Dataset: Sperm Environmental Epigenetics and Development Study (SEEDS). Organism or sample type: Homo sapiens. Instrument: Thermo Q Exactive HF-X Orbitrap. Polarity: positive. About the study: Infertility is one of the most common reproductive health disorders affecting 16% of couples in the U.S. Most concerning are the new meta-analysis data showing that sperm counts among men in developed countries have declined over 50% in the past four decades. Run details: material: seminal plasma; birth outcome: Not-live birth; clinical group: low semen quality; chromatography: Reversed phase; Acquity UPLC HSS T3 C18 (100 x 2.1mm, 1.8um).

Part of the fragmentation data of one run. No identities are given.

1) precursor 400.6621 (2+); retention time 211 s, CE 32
m/z       intensità
70.0652   999
116.0709  537
110.0715  408
84.0811   312
155.1192  228
127.1236  212
84.0446   203
129.1029  194
110.0968  156
88.0397   137
112.0881  123
87.0554   118
98.0243   104
386.2111  99
86.0968   98
383.2266  86
141.0665  74
250.0259  71
111.0767  69
501.2468  69
102.0558  68
269.1627  63
72.0809   60
135.6012  59
70.0292   58
348.6421  58
58.0656   56
321.1407  52
301.8192  51
78.7319   50
210.2408  49
68.3535   48
58.9659   47

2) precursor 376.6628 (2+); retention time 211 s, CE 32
m/z       intensità
84.0447   999
110.0721  906
354.6682  790
70.0655   773
147.0769  569
130.0501  531
129.1028  495
102.0549  472
84.0805   420
116.0695  356
355.1635  292
86.0962   278
88.0406   278
141.0650  271
311.4680  265
560.6705  249
82.7116   248
72.9604   231

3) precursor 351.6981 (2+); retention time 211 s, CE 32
m/z       intensità
351.6981  999
295.1562  373
84.0445   210
342.6937  111
287.1791  95
286.1519  94
222.6554  88
102.0551  87
343.1860  83
295.6581  82
86.0963   82
313.1691  76
70.0653   68
166.1136  68
286.6434  66
112.0877  60
230.6379  51
115.0865  42
175.1187  38
241.0814  27
288.2033  26
277.6369  21
213.0872  20
223.1568  19
256.6248  19
334.1797  19
313.6676  18
287.6768  18
427.2756  17
195.0782  17
167.0826  15
193.1345  15
295.0810  15
268.6304  14
132.1010  14
272.1701  13

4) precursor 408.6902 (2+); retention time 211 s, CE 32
m/z       intensità
110.0719  999
84.0445   916
129.1021  665
387.1814  609
84.0810   512
147.0766  469
130.0502  426
136.0734  410
102.0549  408
195.0841  281
234.1222  257
249.1701  208
140.0706  184
101.0708  180
185.0925  179
60.0445   176
213.0888  168
277.1631  167
112.1122  154
346.2065  150
240.1349  129
191.1152  129
475.2487  120
167.0887  115
86.0957   113
139.0860  106
133.0612  106
87.0551   105
464.2246  102
155.1192  102
178.0616  100
164.0811  90
74.0605   90
310.1377  89
232.6332  88
388.4146  87

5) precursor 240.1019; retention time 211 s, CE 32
m/z       intensità
240.1019  999
60.0210   9
60.0289   6
196.1142  6

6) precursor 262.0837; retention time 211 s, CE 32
m/z       intensità
218.0942  999
262.0836  173

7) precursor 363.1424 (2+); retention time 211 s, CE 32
m/z       intensità
363.1418  999
354.6297  621
340.6311  243
129.1023  230
332.1192  214
84.0444   186
355.1306  140
345.6267  127
84.0810   119
331.6270  119
323.1147  86
240.1329  78
102.0552  74
72.0811   71
346.1196  65
354.1360  58
101.0707  56
257.1595  55
341.1303  50
332.6211  45
222.1230  44
290.6002  43
130.0501  43
290.1081  42
339.6203  42
110.0715  42
317.1119  40
223.1089  40
337.1098  39
147.0765  38
299.1140  34
195.1125  32
321.1238  31
232.5939  27
394.0936  25
129.0664  25

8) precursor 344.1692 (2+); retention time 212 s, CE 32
m/z       intensità
130.0499  999
147.0764  922
84.0444   778
102.0549  437
129.1016  405
355.1600  335
240.1345  311
101.0706  303
60.0449   285
72.0807   258
199.0711  248
454.2294  229
84.0807   214
217.0821  213
234.1097  201
202.1276  195
426.2290  169
213.6205  168
337.1486  159
424.1837  156
326.6549  153
222.1251  140
187.1064  140
541.2615  135
201.1239  127
327.1600  122
212.0805  118
407.1485  113
165.0555  110
86.0962   102
104.1068  101
209.0920  100
88.0390   100
292.1274  96
153.1025  94
326.1231  94

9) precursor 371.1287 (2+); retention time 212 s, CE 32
m/z       intensità
110.0714  999
129.1024  387
86.0965   377
319.6143  291
84.0809   246
84.0445   236
266.1241  189
314.1672  160
155.0932  153
371.1269  149
102.0548  148
362.6088  138
320.1124  134
304.6099  123
87.0554   115
362.1249  100
298.0949  90
249.0989  88
296.6462  87
353.6103  83
130.0505  81
238.9759  81
339.6132  76
111.0744  72
72.0809   71
348.2003  68
305.6521  67
305.1578  66
132.1006  56
347.7020  54
314.6681  53
60.0446   53
312.0667  52
129.0673  50
156.0758  50
317.0061  48

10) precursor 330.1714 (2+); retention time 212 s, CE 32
m/z       intensità
142.0867  999
129.1024  939
419.2244  736
72.0810   731
186.1244  484
213.1244  459
234.1089  388
84.0812   372
84.0445   320
96.0811   269
98.0965   257
110.0718  250
218.0948  220
147.0777  207
169.1343  196
130.0505  189
70.0653   181
262.0838  173
55.0548   155
136.0760  152
185.1304  151
217.0809  130
312.2009  129
420.2286  126
241.1202  113
101.0708  108
308.1738  108
183.1142  99
102.0557  94
114.0550  90
60.0452   73
171.1122  73
376.4174  72
401.2116  72
301.8179  70
110.0978  66

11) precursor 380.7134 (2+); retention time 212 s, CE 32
m/z       intensità
86.0965   999
185.1648  980
129.1024  814
72.0809   397
548.2656  380
110.0718  325
84.0806   270
213.1608  264
84.0444   215
186.1232  192
530.2593  131
419.2245  125
234.1146  112
138.0550  97
102.0549  89
277.1656  88
60.0445   84
297.1561  83
402.1977  76
186.1647  62
101.0707  59
549.2650  54
130.1050  54
126.0540  53
147.0772  52
112.1116  51
111.0746  49
88.0390   48
185.2024  46
315.1666  46
130.0503  46
179.0333  45
384.1893  45
148.0609  43
324.1755  42
362.2039  40

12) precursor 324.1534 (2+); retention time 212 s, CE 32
m/z       intensità
187.1080  999
433.2040  653
72.0810   239
88.0396   169
127.0868  153
102.0551  139
84.0446   132
142.0862  121
70.0656   110
415.1955  107
112.0872  107
130.0498  105
148.0603  102
434.2093  88
241.1304  83
416.1760  83
215.1056  74
239.1499  66
371.2059  62
259.0922  62
152.0716  56
188.1121  54
157.1089  54
304.1615  52
169.0981  50
532.2695  47
170.0818  45
115.0873  44
500.2462  41
306.6343  41
140.0823  41
286.1499  41
196.1119  39
241.0820  38
99.0925   38
397.1884  35

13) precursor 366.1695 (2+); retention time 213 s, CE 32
m/z       intensità
84.0445   999
130.0501  688
88.0393   618
200.1396  605
147.0765  542
228.1347  420
102.0552  401
87.0553   315
86.0964   290
101.0713  229
243.1082  190
183.1127  175
358.1357  160
211.1091  154
70.0288   141
138.0556  123
141.1033  123
325.1514  121
262.1045  117
155.1189  116
342.1765  115
226.0840  115
341.1133  111
185.0563  108
85.0283   89
136.0401  84
308.1230  83
209.0566  82
470.2389  82
227.0624  82
132.0774  81
294.6225  77
323.0993  71
270.6208  67
244.0958  67
324.0886  67

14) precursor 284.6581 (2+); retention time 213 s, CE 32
m/z       intensità
262.6633  999
74.0601   720
110.0714  665
112.1122  451
84.0810   439
234.1240  393
249.1723  362
86.0965   324
129.1022  306
120.0656  268
56.0498   257
263.1646  240
423.2699  203
102.0549  183
253.6580  180
136.0872  169
277.1671  167
140.1070  157
254.1527  145
248.1566  126
206.1211  120
266.1634  101
203.1346  100
212.1387  92
234.6315  85
385.2212  84
292.1760  83
287.0099  79
185.1656  77
203.6317  65
193.1110  62
173.1291  62
164.0830  62
58.0656   61
411.2334  56
213.1609  56

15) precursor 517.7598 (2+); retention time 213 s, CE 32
m/z       intensità
147.0766  999
130.0501  617
84.0809   197
84.0445   194
888.4426  141
218.1135  120
101.0711  116
362.1679  85
129.1020  81
817.4047  77
72.0806   73
673.3545  65
102.0549  60
129.0670  56
110.0719  51
889.4526  47
275.1353  44
201.0858  43
760.3618  40
145.0619  34
386.2050  34
240.1364  32
216.0996  31
148.0807  29
655.3334  28
258.1483  28
400.2009  28
403.2278  27
870.4249  27
131.0542  25
368.1927  24
574.2887  24
556.2729  22
509.2439  22
212.1029  21
187.1076  20

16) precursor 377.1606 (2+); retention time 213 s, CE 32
m/z       intensità
88.0395   999
200.1389  877
526.1879  742
86.0965   500
87.0550   406
84.0447   339
649.2564  282
183.1142  237
130.0503  214
155.1181  213
360.1396  203
308.1300  202
147.0771  180
377.1602  158
211.1078  149
136.0878  130
141.1025  128
70.0290   126
398.1311  122
639.2751  121
527.1871  120
650.2584  112
101.0714  111
412.1401  106
509.1637  104
284.0864  99
368.6544  85
380.1204  83
110.0712  81
460.2284  79
431.2039  75
351.6243  74
70.0652   74
228.1354  73
102.0552  71
258.1065  66

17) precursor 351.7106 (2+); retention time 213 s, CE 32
m/z       intensità
86.0965   999
185.1651  879
129.1024  774
490.2623  425
72.0809   395
213.1598  235
186.1244  233
84.0809   156
295.1577  155
344.1939  134
257.1607  121
491.2649  87
84.0444   86
234.1083  85
186.1678  76
419.2242  64
362.2048  49
171.1140  47
147.0759  42
130.1060  40
102.0552  39
295.6582  39
110.0718  39
222.6564  39
87.1001   38
70.0651   36
589.3318  35
287.1800  31
308.1707  31
343.1916  30
286.1487  28
313.1677  27
342.6918  27
326.1800  26
286.6458  25
175.1188  23

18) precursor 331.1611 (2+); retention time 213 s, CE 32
m/z       intensità
183.1132  999
84.0445   860
102.0552  715
72.0807   476
367.2111  403
496.2466  314
397.1850  285
70.0652   273
130.0503  265
112.0870  222
433.2039  205
468.2558  173
157.1086  169
148.0607  169
211.1083  166
229.1172  165
142.0868  162
129.1031  161
304.1480  145
115.0866  129
201.1220  124
226.9742  119
84.0811   114
110.0720  109
143.1193  107
86.0966   100
85.0288   98
415.1974  98
184.9653  91
238.9764  91
98.0959   90
339.2175  86
368.2112  80
317.0068  79
257.1145  75
152.0698  75

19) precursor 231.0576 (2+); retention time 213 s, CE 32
m/z       intensità
75.0442   999
113.0349  890
187.0041  704
168.9922  684
159.0078  515
110.9753  460
112.9912  390
57.0338   359
150.9817  352
243.0280  328
241.0138  313
225.0182  312
136.9048  305
188.9244  301
133.0502  300
223.0033  291
159.0331  288
85.0285   266
185.0119  237
73.0283   226
229.0123  215
170.9961  201
152.0708  201
216.9191  199
131.0014  195
144.9946  194
170.9143  189
253.0145  188
128.9862  182
301.0340  181
198.9074  166
189.0050  164
158.0292  160
211.0007  149
164.9000  147
143.0018  145

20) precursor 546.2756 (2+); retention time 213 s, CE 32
m/z       intensità
546.2769  999
490.2617  699
185.1648  616
129.1021  518
110.0715  471
86.0965   420
351.7065  397
213.1597  349
537.7645  230
84.0806   182
186.1236  145
538.2573  142
113.0345  111
147.0761  105
483.1941  102
84.0442   96
344.1935  83
295.1619  81
419.2234  80
209.1399  79
705.7730  78
257.1619  68
489.2571  64
102.0550  61
230.1156  60
237.1331  59
611.2466  54
129.0670  53
668.2586  51
589.3353  50
702.4124  50
540.9203  49
540.5791  49
648.7473  47
101.0715  43
245.0784  43

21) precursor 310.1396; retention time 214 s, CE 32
m/z       intensità
136.0759  999
147.0765  806
130.0499  415
264.1233  308
120.0810  199
292.1190  199
220.0967  112
91.0545   110
293.1137  103
276.0865  98
174.0915  97
246.1127  89
84.0445   87
166.0866  76
147.0456  62
119.0495  59
181.0968  56
208.0969  52
192.1017  48
107.0491  48
162.0924  48
127.0391  44
244.0967  42
131.0500  37
156.0814  37
132.0813  34
85.0289   33
228.1006  31
97.0285   30
101.0713  29
213.1231  28
186.0915  28
146.0970  27
144.0807  27
99.0442   24
103.0546  24

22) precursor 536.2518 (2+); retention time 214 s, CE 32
m/z       intensità
536.2530  999
110.0715  531
421.7168  257
527.7407  192
253.0934  120
705.3693  118
590.3416  102
422.2177  95
527.2503  88
462.2445  86
472.2049  76
577.2727  75
528.2397  70
357.6711  66
84.0811   60
235.0824  48
175.1190  45
518.7403  43
129.1024  40
87.0558   39
479.2320  39
130.0656  38
482.1624  37
349.1235  37
472.6955  36
112.0867  34
463.6967  34
159.0909  32
184.0723  31
274.1190  30
706.3624  30
276.1650  30
350.1129  29
88.0391   29
404.2672  28
367.1348  26

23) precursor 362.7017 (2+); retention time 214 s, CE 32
m/z       intensità
86.0965   999
512.2440  720
362.7016  714
185.1650  710
72.0808   297
129.1022  186
213.1601  171
611.3090  165
384.1860  146
513.2469  138
279.1404  118
84.0810   98
110.0715  75
467.2231  65
378.2056  55
186.1681  54
441.2076  53
186.1231  53
483.2457  51
88.0393   48
187.1431  43
495.2198  43
87.1000   41
185.2026  41
338.1781  38
84.0445   37
136.0865  36
257.1595  35
512.4180  31
130.0495  30
297.1511  29
56.9127   29
306.1591  28
101.0704  27
87.0547   25
164.0826  24

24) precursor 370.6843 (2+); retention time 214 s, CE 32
m/z       intensità
370.6880  999
110.0714  586
362.1722  301
84.0808   277
86.0965   242
130.0661  180
348.1736  177
364.4845  166
87.0551   156
350.1407  154
129.1020  153
349.8101  151
364.8167  143
254.1374  141
84.0445   130
282.6447  129
347.1624  122
273.6375  121
333.1743  118
344.1297  108
396.1935  105
101.0707  102
339.1720  101
215.5612  99
70.0650   97
291.6483  94
361.6839  89
324.1629  89
348.6769  80
156.0771  78
155.0927  75
60.0443   75
288.6438  72
245.1277  71
353.1683  70
314.1602  69

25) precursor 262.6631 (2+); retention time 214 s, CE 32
m/z       intensità
218.0939  999
110.0718  382
84.0808   336
262.6625  186
74.0600   182
129.1030  149
219.0985  127
112.1125  125
84.0443   125
70.0655   104
86.0965   103
249.1696  98
156.0779  97
56.0500   78
285.6365  73
72.0811   67
423.2728  67
248.9000  63
85.0284   62
234.1224  61
220.1108  60
88.0399   58
102.0554  54
130.1056  53
277.1673  52
348.8596  50
130.0505  49
140.1067  48
276.6355  48
147.0800  48
136.0883  47
254.1540  44
112.0892  43
133.1340  43
104.6320  39

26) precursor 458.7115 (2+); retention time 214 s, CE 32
m/z       intensità
129.1024  999
229.0822  719
185.0922  611
84.0445   574
84.0809   512
450.1999  478
110.0726  460
102.0550  452
661.3135  436
136.0757  418
262.1400  395
72.0809   373
458.7148  313
240.1352  287
101.0711  266
213.0879  258
257.0771  224
450.6955  202
239.1508  200
128.0705  197
373.1729  175
145.0609  173
127.0870  142
172.0609  136
211.0723  116
128.0357  110
372.1890  109
195.0840  107
134.0447  101
100.0389  101
390.1992  100
428.1960  100
272.1248  96
226.1174  93
355.1650  92
110.0974  90

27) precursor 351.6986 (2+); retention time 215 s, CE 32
m/z       intensità
86.0964   999
185.1647  832
351.6983  785
129.1023  722
490.2631  490
72.0807   370
295.1574  352
213.1592  199
84.0444   198
186.1239  191
344.1911  170
84.0807   150
287.1801  118
102.0551  112
257.1603  105
286.1530  92
70.0652   91
419.2256  88
222.6542  76
295.6590  74
491.2661  73
234.1084  69
286.6434  62
175.1196  62
230.6340  59
342.6925  59
112.0870  58
186.1650  58
589.3392  58
343.1866  56
166.1136  55
171.1132  49
362.2036  47
313.6643  47
115.0861  41
217.0798  39

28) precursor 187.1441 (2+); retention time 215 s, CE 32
m/z       intensità
86.0965   999
147.1129  415
129.1023  307
130.0865  255
84.0809   198
101.0712  131
69.0701   120
116.0706  119
260.1967  119
142.1233  115
187.1430  111
172.9924  61
143.1167  43
74.0602   39
154.9831  35
87.1000   29
242.1861  23
80.9452   22
84.0446   22
56.0498   21
101.1075  20
148.1161  20

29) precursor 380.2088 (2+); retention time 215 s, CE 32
m/z       intensità
380.2093  999
323.6668  425
287.1772  118
324.1681  115
141.0658  103
159.0766  103
102.0549  99
84.0445   86
230.6351  83
222.6556  72
70.0652   66
86.0965   48
112.0871  48
187.0715  48
175.1198  46
166.1143  45
287.6776  35
124.0392  34
556.3204  34
371.6931  31
115.0871  30
443.2427  27
288.1979  22
315.1549  22
306.1491  19
96.0443   18
362.6906  17
314.6613  15
427.2802  15
314.1942  14
251.1130  14
113.0709  13
271.1790  13
223.1605  13
231.1356  12
269.1248  12

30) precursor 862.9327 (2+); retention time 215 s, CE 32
m/z       intensità
862.9364  999
755.8703  367
756.3601  235
187.1442  230
129.1023  113
756.8508  66
332.1935  51
747.3556  50
261.1558  49
216.0980  41
295.1408  40
854.4274  38
157.0970  36
746.8679  35
812.4342  35
853.9301  33
1510.7290 31
442.1833  27
185.0921  27
313.1500  26
226.1209  26
675.3832  26
258.1080  26
147.1132  25
215.1393  25
142.1228  23
683.3120  22
747.8471  21
460.2940  21
209.0918  21
854.9274  21
1511.7218 20
682.8138  20
225.0975  19
240.0900  19
241.0814  19

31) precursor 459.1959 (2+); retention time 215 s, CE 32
m/z       intensità
129.1023  999
229.0819  877
185.0923  735
102.0551  499
84.0445   495
84.0809   464
262.1395  463
661.3139  458
72.0809   401
240.1340  314
213.0871  312
101.0708  276
257.0763  249
239.1508  239
145.0611  228
373.1725  205
172.0603  159
128.0697  148
136.0757  143
372.1877  132
244.1288  130
385.1324  124
128.0354  123
100.0391  119
211.0708  119
110.0729  119
134.0448  115
272.1224  114
450.1999  112
355.1609  110
390.1960  108
226.1187  105
662.3110  98
546.2878  90
400.1840  82
644.2899  80

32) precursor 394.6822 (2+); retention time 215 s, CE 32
m/z       intensità
385.6766  999
110.0721  903
394.6840  855
136.0755  728
162.0910  550
291.1343  547
102.0548  522
84.0444   488
60.0447   475
84.0808   447
195.0885  432
386.1804  404
129.1025  378
503.2633  329
167.0938  277
147.0765  275
330.1626  272
247.1097  245
470.2360  221
276.1548  220
128.0711  215
321.1537  197
494.7458  192
129.0668  171
220.1207  165
546.7791  160
302.1710  150
496.2509  149
178.0616  147
148.0614  137
265.1187  135
86.0967   132
70.0659   131
107.0496  130
110.0978  129
82.0655   122

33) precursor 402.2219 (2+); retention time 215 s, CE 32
m/z       intensità
402.2217  999
345.6798  394
74.0600   393
84.0444   179
70.0652   176
287.1770  170
222.6558  141
203.1026  131
166.1136  120
230.6349  117
102.0549  113
346.1809  108
112.0873  101
175.1190  97
86.0964   90
56.0497   86
140.0696  82
115.0866  77
323.6670  60
231.0975  50
168.0654  48
380.2109  47
185.0917  47
287.6784  39
556.3202  39
141.0658  37
159.0762  37
60.0558   32
113.0710  29
101.0709  26
288.2029  25
443.2371  24
393.7088  23
271.1796  23
223.1573  22
167.0815  22

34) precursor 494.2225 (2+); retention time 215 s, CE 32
m/z       intensità
126.0551  999
784.3570  423
84.0444   367
110.0715  243
156.0764  115
785.3478  104
204.0877  96
136.0759  76
392.6828  72
187.1080  62
647.2993  62
138.0561  55
669.3327  52
127.0582  44
70.0653   41
112.0872  36
446.2039  36
532.2744  36
239.1499  30
72.0810   30
129.1020  27
215.1045  25
241.1319  24
195.0832  24
115.0857  23
102.0544  22
335.1664  21
144.0669  20
111.0740  20

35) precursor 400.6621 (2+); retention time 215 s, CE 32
m/z       intensità
70.0652   999
116.0707  568
110.0714  355
88.0397   191
87.0559   141
501.2410  107
84.0445   107
129.1024  95
84.0812   92
386.2146  91
72.0812   86
141.0673  83
115.0866  81
301.1292  74
156.0770  73
140.0344  69
642.2585  69
112.0868  68
196.0608  66
625.2283  62
114.0555  60
195.0822  59
171.1133  59
98.0242   59
335.1122  57
624.2403  55
130.0507  54
464.8530  51
641.2789  49
466.1865  49
230.1136  49
147.0750  48
159.0769  48
57.9264   44
113.0722  42
83.3579   42

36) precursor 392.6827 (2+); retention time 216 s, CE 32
m/z       intensità
392.6837  999
60.0447   820
502.7612  752
70.0653   665
110.0716  590
147.0765  528
102.0551  476
494.2487  384
156.0771  360
116.0706  316
546.2712  293
129.0663  272
84.0448   250
335.1725  242
175.0705  194
112.0869  176
88.0396   166
129.1026  162
537.7629  154
335.6820  149
74.0602   142
149.0241  138
187.1078  136
86.0967   118
459.2438  117
445.7360  107
336.6738  96
157.0616  92
115.0870  88
101.0707  85
551.2679  83
72.0810   83
528.2643  79
143.0825  79
450.7272  75
381.5152  72

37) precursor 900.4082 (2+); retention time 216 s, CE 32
m/z       intensità
900.3995  999
301.1291  248
284.1028  82
985.4842  77
891.8878  66
166.0611  65
228.1131  62
400.1986  59
273.1344  57
733.3957  54
891.3970  42
1400.6241 38
209.1396  37
1285.5945 33
515.2226  33
892.3845  33
302.1321  32
253.0925  31
986.4833  30
129.1024  29
1499.6499 28
815.3314  25
750.3557  24
848.4277  21
237.1351  21
1401.5773 20
750.8438  20
818.8843  19
605.3415  19
136.0743  19
803.4354  18
1286.5756 17
164.1186  16
1500.6354 16
734.3893  16
819.3879  15

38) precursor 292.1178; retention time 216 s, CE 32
m/z       intensità
292.1153  999
192.1018  508
120.0810  414
246.1126  313
146.0969  209
244.0959  129
99.0443   97
117.0550  87
101.0236  75
70.0649   68
91.0538   65
97.0275   60
264.1207  42
131.0486  42
274.0991  40
103.0544  39
84.0440   39
228.0990  33
112.0859  32
156.0795  32
83.0604   30
107.0486  30
136.0752  30
186.0918  28
192.0634  28
71.0486   27
86.0963   26
109.0272  24
110.0714  24
144.0657  21
198.0897  21
81.0332   20
232.0917  20
158.0953  19
143.0584  18
166.0867  18

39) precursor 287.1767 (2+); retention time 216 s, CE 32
m/z       intensità
287.1770  999
230.6349  662
86.0965   169
84.0444   158
70.0652   150
231.1362  131
221.6297  104
175.1190  97
222.6571  91
112.0869  91
248.6474  83
278.1719  76
278.6660  71
102.0551  70
222.1234  69
225.6448  66
166.1137  64
154.0610  55
115.0866  54
209.0919  50
192.1059  38
213.1170  37
269.1248  32
60.0559   31
181.0973  30
272.1721  29
71.0492   29
268.1398  28
129.0656  26
132.1020  26
257.6543  25
271.1788  24
249.1461  23
269.6584  23
193.1315  23
172.0715  22

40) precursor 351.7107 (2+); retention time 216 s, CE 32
m/z       intensità
295.1563  999
84.0445   517
102.0551  279
86.0965   268
222.6559  253
295.6574  252
342.6930  249
286.1508  245
287.1793  244
343.1879  236
70.0653   217
286.6441  188
313.1689  175
166.1137  167
112.0871  156
230.6352  152
175.1193  134
115.0866  102
288.2045  79
195.0773  70
343.6823  69
241.0823  69
256.6278  68
313.6672  68
287.6794  60
290.1666  58
277.6368  51
71.0492   51
427.2798  49
334.1805  45
213.0848  44
132.1021  42
129.0669  42
193.1317  40
271.1800  40
60.0560   39
